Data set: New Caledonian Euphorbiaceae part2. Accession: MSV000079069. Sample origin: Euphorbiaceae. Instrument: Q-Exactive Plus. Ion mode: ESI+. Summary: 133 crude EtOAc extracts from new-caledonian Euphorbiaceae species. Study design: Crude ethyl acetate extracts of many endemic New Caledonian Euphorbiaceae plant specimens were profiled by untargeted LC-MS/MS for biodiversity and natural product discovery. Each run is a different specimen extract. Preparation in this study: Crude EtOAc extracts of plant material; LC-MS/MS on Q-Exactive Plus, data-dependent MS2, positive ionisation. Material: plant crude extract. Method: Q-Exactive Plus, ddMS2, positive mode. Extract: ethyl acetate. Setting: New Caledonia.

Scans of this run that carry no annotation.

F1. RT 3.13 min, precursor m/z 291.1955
strong (>30%): 67.0549 69.0705 79.0547 81.0704 93.0702 105.0703 107.0494 107.0857 119.0856 121.0649 131.0855 135.0805 145.1011 147.0804 149.0960 161.0960 273.1846 291.1947

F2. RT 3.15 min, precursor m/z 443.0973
strong (>30%): 327.0865 383.0751 387.1076 443.0957
medium (5-30%): 114.0914 218.0572 340.0572 354.0752 355.0823 359.1103 384.0810 388.1117 400.0780 415.1008 428.0745
weak (<5%): 125.0959 246.0864 365.0652

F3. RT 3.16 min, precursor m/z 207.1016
strong (>30%): 161.0959 189.0908
medium (5-30%): 176.0833 184.9688 190.0940 207.1012
weak (<5%): 105.0700 115.9641 174.9849

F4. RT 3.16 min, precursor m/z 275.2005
strong (>30%): 67.0548 81.0703 91.0546 93.0702 105.0701 119.0855 133.1011 145.1007 147.1167 275.1997
medium (5-30%): 55.0548 79.0546 95.0858 107.0857 109.1013 121.1012 149.0956 159.1164

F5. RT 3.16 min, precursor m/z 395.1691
strong (>30%): 98.0968 311.1169 395.1673
medium (5-30%): 182.1540 245.0630

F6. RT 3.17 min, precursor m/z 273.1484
strong (>30%): 273.1480
medium (5-30%): 97.0649 131.0856 137.0595 145.1008 147.0801 171.0801
weak (<5%): 67.0548 95.0857 105.0700 119.0856 143.0855 147.0438 153.0181 161.0595 161.0957 195.9487 213.1271

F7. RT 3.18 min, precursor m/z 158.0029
strong (>30%): 97.0079 106.9922 125.0025
medium (5-30%): 55.9351 78.9975 90.9481 115.9641 117.9596 128.9507 135.9452 146.9612
weak (<5%): 107.9506 153.9557

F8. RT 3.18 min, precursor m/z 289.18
strong (>30%): 289.1793
medium (5-30%): 135.0441 161.0959 185.0958
weak (<5%): 119.0855 121.0648 121.1011 135.0800 147.0802 159.0799 173.0957 175.0751 177.0904 187.1117 199.1115 211.1115 253.1583 271.1694

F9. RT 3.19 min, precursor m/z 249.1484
strong (>30%): 93.0703 107.0493 107.0856 111.0807 121.0649 133.1012 151.1116 249.1478
medium (5-30%): 65.0615 79.0545 81.0337 81.0702 95.0856 119.0855 121.1009 147.0800 203.1430 231.1371

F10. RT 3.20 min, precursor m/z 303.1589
strong (>30%): 151.0388 303.1586
medium (5-30%): 109.1014 137.0961 145.0646 151.1116 179.1065 201.0908 217.0854
weak (<5%): 97.0651 137.0598 152.0418 177.0909 191.0699 229.1222 285.1476

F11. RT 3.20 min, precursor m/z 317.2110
strong (>30%): 213.1271 299.1997 317.2106
medium (5-30%): 95.0858 105.0699 107.0857 147.0802 157.1009 161.0961 169.1005 173.0954 183.1164 185.1317 187.1115 199.1114 211.1115 253.1940 281.1893

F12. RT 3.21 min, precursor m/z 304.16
strong (>30%): 151.0388 304.1620
medium (5-30%): 97.0651 109.1013 137.0960 145.0647 146.0679 151.1116 152.0422 177.0910 179.1064 191.0699 201.0908 217.0856
weak (<5%): 285.1489

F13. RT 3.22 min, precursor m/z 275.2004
strong (>30%): 81.0703 91.0546 105.0701 119.0856 133.1012 147.1165 275.1999
medium (5-30%): 55.0550 67.0549 69.0704 93.0702 95.0859 107.0858 131.0857 145.1009 159.1166 161.1322 239.1431

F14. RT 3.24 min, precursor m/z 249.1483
strong (>30%): 249.1481
medium (5-30%): 79.0547 81.0338 93.0704 95.0494 97.0652 105.0701 107.0494 107.0857 119.0854 121.0648 121.1011 145.1010 147.0806 161.1326 185.1334 203.1429 231.1374

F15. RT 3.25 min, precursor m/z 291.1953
strong (>30%): 67.0548 79.0547 81.0703 91.0546 93.0702 95.0495 95.0859 105.0701 107.0494 107.0858 109.0650 119.0857 131.0855 135.0803 145.1011 147.0802 149.0961 291.1946

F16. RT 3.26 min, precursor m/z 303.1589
strong (>30%): 151.0388 303.1587
medium (5-30%): 65.9892 109.1016 137.0958 145.0647 151.1120 171.0795 175.0747 177.0913 191.0699 201.0907 217.0864
weak (<5%): 69.0704 95.0858 187.0754 239.1430 257.1527

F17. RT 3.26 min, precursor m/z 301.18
strong (>30%): 255.1372 301.1789
medium (5-30%): 62.0191 69.0705 81.0705 93.0705 95.0858 97.1013 121.0651 121.1011 139.1118 187.0752 199.0744 213.1270 237.1266 241.1214 283.1667 286.0464

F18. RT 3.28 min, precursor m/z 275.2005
strong (>30%): 81.0704 91.0546 93.0702 105.0701 119.0856 133.1011 145.1014 147.1168 275.1999
medium (5-30%): 67.0549 69.0703 79.0547 95.0860 107.0859 121.1013 131.0855 159.1162 161.1328

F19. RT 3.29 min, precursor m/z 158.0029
strong (>30%): 97.0079 106.9922 125.0026 128.9508
medium (5-30%): 55.9351 78.9975 83.0860 90.9481 115.9643 117.9596 135.9453 146.9613
weak (<5%): 74.9381 107.9506 142.0779

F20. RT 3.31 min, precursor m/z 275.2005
strong (>30%): 67.0548 81.0703 91.0546 93.0702 95.0858 105.0701 107.0857 119.0856 133.1011 145.1010 147.1167 275.2000
medium (5-30%): 55.0549 69.0704 79.0546 131.0854 149.0959 159.1164

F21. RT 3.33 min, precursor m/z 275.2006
strong (>30%): 81.0704 91.0546 95.0859 105.0701 107.0857 119.0856 133.1012 145.1010 147.1167 275.2002
medium (5-30%): 55.0550 67.0548 69.0705 79.0546 93.0703 121.1014 131.0854 159.1168

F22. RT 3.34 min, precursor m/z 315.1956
strong (>30%): 97.0651 123.0803 145.1009 157.1012 159.0803 169.1009 173.0960 183.1164 185.0963 199.1120 211.1118 213.1268 297.1848 315.1950
medium (5-30%): 105.0703 171.1167 195.1170 201.0913

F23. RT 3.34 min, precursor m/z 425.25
strong (>30%): 425.2528
medium (5-30%): 81.0702 365.8889
weak (<5%): 69.0702 85.0903 93.0703 95.0854 121.1012 232.8174 281.7608

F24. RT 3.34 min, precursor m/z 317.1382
strong (>30%): 197.0960 211.1114 215.1062 225.0905 239.1064 257.1167 267.1013 271.1325 299.1277
medium (5-30%): 197.0596 198.1850 203.1062 221.0956 225.0558 249.0907 261.0910 289.0854 300.1305

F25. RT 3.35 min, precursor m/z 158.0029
strong (>30%): 106.9922 125.0026
medium (5-30%): 55.9351 78.9975 90.9481 97.0079 115.9643 128.9508 135.9453 146.9612
weak (<5%): 72.9377 74.9381 88.9688 107.9506 117.9597

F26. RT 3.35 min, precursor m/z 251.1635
strong (>30%): 251.1636
medium (5-30%): 67.0547 81.0704 93.0703 95.0495 95.0860 105.0702 107.0856 109.1013 119.0496 119.0856 131.0853 133.1013 177.0905 187.1480 191.0336 229.0747 233.1537

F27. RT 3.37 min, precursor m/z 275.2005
strong (>30%): 67.0548 79.0547 81.0703 91.0546 93.0702 95.0859 105.0701 107.0858 119.0856 133.1012 145.1011 147.1167 275.2001
medium (5-30%): 69.0704 121.1012 131.0855 134.1046 159.1167

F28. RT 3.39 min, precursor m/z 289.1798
strong (>30%): 289.1795
medium (5-30%): 135.0441 185.0960
weak (<5%): 64.0738 95.0859 121.0648 121.1015 147.0803 159.0806 161.0596 161.0959 173.0962 177.0912 187.1113 199.1117 211.1117 253.1586 271.1689

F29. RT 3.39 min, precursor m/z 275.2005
strong (>30%): 67.0548 81.0703 91.0546 93.0702 95.0859 105.0702 107.0857 119.0856 133.1012 147.1167 275.2003
medium (5-30%): 55.0549 69.0705 79.0547 121.1012 131.0854 145.1012 159.1168

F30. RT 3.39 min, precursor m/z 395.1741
strong (>30%): 98.0968 311.1169
medium (5-30%): 182.1538

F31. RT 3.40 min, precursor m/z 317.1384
strong (>30%): 197.0962 211.1115 225.0906 239.1065 267.1011 271.1326 299.1276
medium (5-30%): 169.1011 183.0807 193.1009 197.0596 221.0958 225.0557 233.0810 240.1101 249.0909 257.1175 300.1311

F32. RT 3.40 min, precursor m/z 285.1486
strong (>30%): 201.0909 267.1375
medium (5-30%): 63.0002 81.0705 98.9845 123.1168 173.0594 202.0942 225.1271 239.1052 252.1142 268.1413 285.1472
weak (<5%): 83.0858 197.1328 239.1429

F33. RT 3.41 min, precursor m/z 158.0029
strong (>30%): 106.9922 125.0026
medium (5-30%): 55.9351 78.9975 97.0079 115.9643 117.9596 128.9508 135.9453 146.9612
weak (<5%): 74.9381 90.9481 107.9506 153.9557

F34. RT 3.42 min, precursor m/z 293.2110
strong (>30%): 67.0549 69.0705 71.0497 79.0547 81.0703 83.0859 91.0546 93.0702 95.0859 105.0701 107.0860 119.0860 121.1012 131.0855 133.1014 145.1005 234.9880 275.2010

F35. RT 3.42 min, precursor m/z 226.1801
strong (>30%): 69.0704 81.0703 83.0860 95.0858 97.1015 107.0858 121.1013 163.1479 180.1745 226.1799
medium (5-30%): 55.0550 57.0705 67.0548 93.0702 97.0651 100.0761 124.1119 168.0782

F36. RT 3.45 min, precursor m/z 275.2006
strong (>30%): 81.0704 91.0546 93.0704 95.0859 105.0702 119.0857 133.1012 147.1169 275.2003
medium (5-30%): 55.0549 67.0549 69.0705 79.0547 107.0859 121.1013 131.0857 145.1012 159.1167

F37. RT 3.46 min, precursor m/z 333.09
strong (>30%): 282.0476 299.0500 316.0532 317.0597 333.0867
medium (5-30%): 271.0543 273.0389 274.0422 275.0443 283.0503 298.0435 300.0529 302.0376 303.0407 315.0494 318.0631
weak (<5%): 287.0503

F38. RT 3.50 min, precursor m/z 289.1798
strong (>30%): 159.0805 173.0966 185.0959 211.1119 253.1585 289.1792
medium (5-30%): 81.0703 147.0799 161.0963 169.1006 183.1167 186.0994 187.1124 211.1483 229.1220 229.1585 235.1480 271.1688

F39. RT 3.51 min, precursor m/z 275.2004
strong (>30%): 91.0546 105.0701 119.0856 133.1011 147.1166 257.1166 275.2000
medium (5-30%): 55.0549 67.0548 69.0704 81.0704 93.0701 95.0857 107.0856 131.0854 145.1013 159.1165 161.1322

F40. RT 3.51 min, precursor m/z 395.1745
strong (>30%): 98.0967 311.1167
medium (5-30%): 182.1539
weak (<5%): 64.9585 267.1011

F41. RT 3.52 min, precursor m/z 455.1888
strong (>30%): 455.1880
weak (<5%): 79.0223 82.9630 88.8978 106.0075 114.0914 144.1022 160.0438 164.1846

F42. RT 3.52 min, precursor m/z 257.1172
strong (>30%): 257.1168
medium (5-30%): 187.0388 187.0750 197.0597 197.0959 201.0542 211.1113 215.0700 239.1064
weak (<5%): 55.0548 57.0705 63.9616 161.0597 163.0750 173.0596 197.9745 215.1058 240.1098

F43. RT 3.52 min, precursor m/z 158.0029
strong (>30%): 106.9922 125.0026
medium (5-30%): 55.9351 78.9975 97.0079 115.9642 117.9596 128.9507 135.9453 146.9612
weak (<5%): 74.9381 90.9480 107.9506

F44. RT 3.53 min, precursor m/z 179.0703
strong (>30%): 133.0647 161.0595
medium (5-30%): 105.0700 151.0752 162.0629 179.0701
weak (<5%): 134.9560

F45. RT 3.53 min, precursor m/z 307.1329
strong (>30%): 91.0546 119.0856 147.0803 159.0439 197.0595
medium (5-30%): 79.0547 93.0702 107.0491 117.0698 129.0699 148.0883 161.0596 171.0438 173.0598 173.0958 271.1110 289.1216 307.1309

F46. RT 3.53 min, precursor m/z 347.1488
strong (>30%): 183.0802 223.1115 225.1270 241.1221 255.1374 270.1247 283.1325 287.1273
medium (5-30%): 195.1162 197.1323 199.0750 199.1115 213.1270 227.0706 227.1062 251.1064 269.1169 284.1354

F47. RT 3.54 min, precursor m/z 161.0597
strong (>30%): 105.0701 133.0648 161.0596
medium (5-30%): 115.0544 119.0856 134.0682

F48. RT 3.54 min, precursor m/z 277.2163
strong (>30%): 67.0548 69.0704 71.0861 79.0547 81.0704 83.0860 93.0702 95.0859 105.0702 107.0858 109.1015 111.0806 119.0857 121.1012 133.1012 135.1169 147.1167 277.2160

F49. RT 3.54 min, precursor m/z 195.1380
strong (>30%): 67.0548 81.0704 91.0546 93.0703 95.0859 107.0858 133.1012 135.1168
medium (5-30%): 69.0705 79.0547 81.0340 117.0700 118.9250 149.1324 159.1168 166.9951 177.1273 195.1378

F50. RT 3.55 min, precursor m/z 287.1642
strong (>30%): 155.0853 171.0802 181.1009 209.1321 223.1478
medium (5-30%): 105.0703 183.1166 185.0958 193.1011 195.1166 199.1117 207.1171 209.0957 223.1133 227.1067 239.1430 251.1428 287.1644

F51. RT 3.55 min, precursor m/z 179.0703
strong (>30%): 133.0648 161.0596
medium (5-30%): 105.0701 134.0681 151.0753 162.0629 179.0701

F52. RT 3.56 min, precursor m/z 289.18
strong (>30%): 137.0596 147.0803 161.0962 163.0754 165.1274 203.1065 289.1786
medium (5-30%): 81.0704 105.0702 119.0856 121.0649 121.1010 129.0696 135.0804 159.0803 173.0959 187.1115 229.1219

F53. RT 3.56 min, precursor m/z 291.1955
strong (>30%): 55.0549 67.0548 79.0548 81.0704 83.0861 93.0703 95.0858 107.0859 109.0651 119.0857 121.0651 131.0856 135.0804 145.1013 147.0803 149.0962 273.1849 291.1950

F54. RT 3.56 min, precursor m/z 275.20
strong (>30%): 67.0548 81.0704 91.0546 105.0702 107.0858 119.0857 133.1012 147.1168 275.2003
medium (5-30%): 55.0550 69.0705 79.0547 93.0703 95.0859 131.0856 145.1010 159.1168 161.1325

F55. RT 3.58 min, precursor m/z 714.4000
strong (>30%): 245.0468 267.0673 285.0784 349.1456 367.1560
medium (5-30%): 227.0359 257.0845 266.0579 268.0705 271.0632 273.0410 284.0688 332.1422 350.1497
weak (<5%): 259.0622 331.1352 348.1407 385.1638

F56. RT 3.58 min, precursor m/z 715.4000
strong (>30%): 245.0468 267.0675 285.0779 349.1458
medium (5-30%): 227.0363 229.0520 246.0492 257.0840 266.0587 268.0704 271.0613 273.0411 275.0565 286.0800 331.1351 350.1490 367.1560 368.1588

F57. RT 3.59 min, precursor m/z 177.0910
strong (>30%): 146.0725 177.0909
medium (5-30%): 93.0702 117.0700 121.0649 133.1012 147.0805 149.0596 159.1167 162.0673
weak (<5%): 79.0547 81.0704 91.0546 103.0545 131.0857 145.0648 149.0959 149.1323

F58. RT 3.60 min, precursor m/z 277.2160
strong (>30%): 67.0548 69.0704 71.0860 79.0547 81.0703 93.0702 95.0858 107.0857 109.1013 121.1011 135.1167 147.1167 277.2158
medium (5-30%): 55.0549 91.0545 105.0700 119.0856 149.1323

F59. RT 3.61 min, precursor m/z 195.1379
strong (>30%): 67.0548 79.0546 81.0703 91.0546 93.0702 95.0859 107.0857 133.1012 135.1167
medium (5-30%): 69.0704 81.0340 118.9249 131.0853 149.1323 159.1167 166.9952 177.1273 195.1380

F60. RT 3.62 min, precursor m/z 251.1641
strong (>30%): 251.1638
medium (5-30%): 135.1167 163.1115 175.1116 215.1428 233.1534
weak (<5%): 71.0497 95.0859 121.1012 125.0962 147.1165 149.0960 161.0963 177.0907 189.1271 200.1194 205.1593 229.0741

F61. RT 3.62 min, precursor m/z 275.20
strong (>30%): 81.0704 91.0546 93.0704 95.0859 105.0702 107.0857 119.0857 131.0858 133.1012 145.1013 147.1168 275.2004
medium (5-30%): 67.0548 69.0705 79.0548 121.1013 159.1167 161.1324

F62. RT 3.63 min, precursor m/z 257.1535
strong (>30%): 111.0806 145.0646 159.0804 173.0959
medium (5-30%): 95.0859 131.0855 133.0649 145.1013 157.0646 171.0802 183.0801 197.0959 199.1115 213.1276 215.1065 229.1583 239.1430 257.1533

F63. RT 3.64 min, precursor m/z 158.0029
strong (>30%): 97.0079 106.9922 125.0026
medium (5-30%): 55.9351 74.9380 78.9975 115.9643 117.9596 128.9508 135.9453 146.9612
weak (<5%): 90.9481 107.9506 153.9558

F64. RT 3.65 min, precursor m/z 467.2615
strong (>30%): 407.2411 467.2623
medium (5-30%): 133.1002 176.0831 347.1534 351.2144 389.2298 408.2447
weak (<5%): 107.0858 117.0546 415.2460 450.4046

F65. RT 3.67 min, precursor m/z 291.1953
strong (>30%): 67.0548 79.0547 81.0704 93.0703 95.0859 105.0699 107.0859 109.0650 119.0857 131.0855 133.1012 135.0804 145.1012 147.0803 149.0959 161.0959 273.1843 291.1948

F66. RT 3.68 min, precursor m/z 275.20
strong (>30%): 81.0704 91.0546 95.0860 105.0702 119.0857 131.0856 133.1012 145.1012 147.1168 275.2001
medium (5-30%): 55.0549 67.0548 79.0548 93.0702 107.0859 121.1012 159.1169 161.1324

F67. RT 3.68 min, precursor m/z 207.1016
strong (>30%): 176.0831 207.1013
medium (5-30%): 81.0702 93.0701 107.0857 115.9643 123.1169 137.0957 147.0802 147.1165 151.0751 161.0597 174.9846 175.0743 177.0550 177.0880 184.9692 192.0780

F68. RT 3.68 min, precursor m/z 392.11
strong (>30%): 333.0600 358.0680 361.0551 362.0585 375.0707 376.0771 392.1052
medium (5-30%): 149.0233 315.0499 327.0497 329.0292 330.0731 334.0635 343.0445 344.0483 345.0600 359.0725 377.0816

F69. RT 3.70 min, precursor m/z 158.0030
strong (>30%): 97.0080 106.9923 125.0027
medium (5-30%): 55.9351 78.9976 115.9644 117.9597 128.9509 135.9454 146.9614
weak (<5%): 74.9381 90.9481 107.9507

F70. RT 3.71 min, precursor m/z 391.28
strong (>30%): 149.0233 333.0599 358.0680 361.0551 375.0707 376.0780
medium (5-30%): 71.0862 315.0503 327.0491 329.0298 330.0710 343.0445 345.0607 347.0739 359.0735 362.0589 377.0821
weak (<5%): 285.0393

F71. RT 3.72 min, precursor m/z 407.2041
strong (>30%): 347.1830 407.2023
medium (5-30%): 348.1851
weak (<5%): 347.1450

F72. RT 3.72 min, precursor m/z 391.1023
strong (>30%): 149.0231 358.0676 361.0549 375.0705 376.0777 391.1014
medium (5-30%): 57.0705 71.0860 315.0490 327.0493 333.0597 343.0432 345.0599 359.0754 362.0583
weak (<5%): 285.0388 329.0276 330.0730

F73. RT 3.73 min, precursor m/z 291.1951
strong (>30%): 57.0341 67.0548 79.0546 81.0703 93.0702 95.0858 107.0492 107.0857 109.0650 119.0856 131.0855 135.0803 145.1011 147.0803 149.0959 161.0959 273.1845 291.1950

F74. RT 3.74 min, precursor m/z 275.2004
strong (>30%): 81.0703 91.0546 93.0702 105.0701 119.0856 133.1011 147.1166 275.2000
medium (5-30%): 67.0548 69.0704 79.0547 95.0858 107.0857 131.0856 145.1010 149.0959 159.1165 161.1322
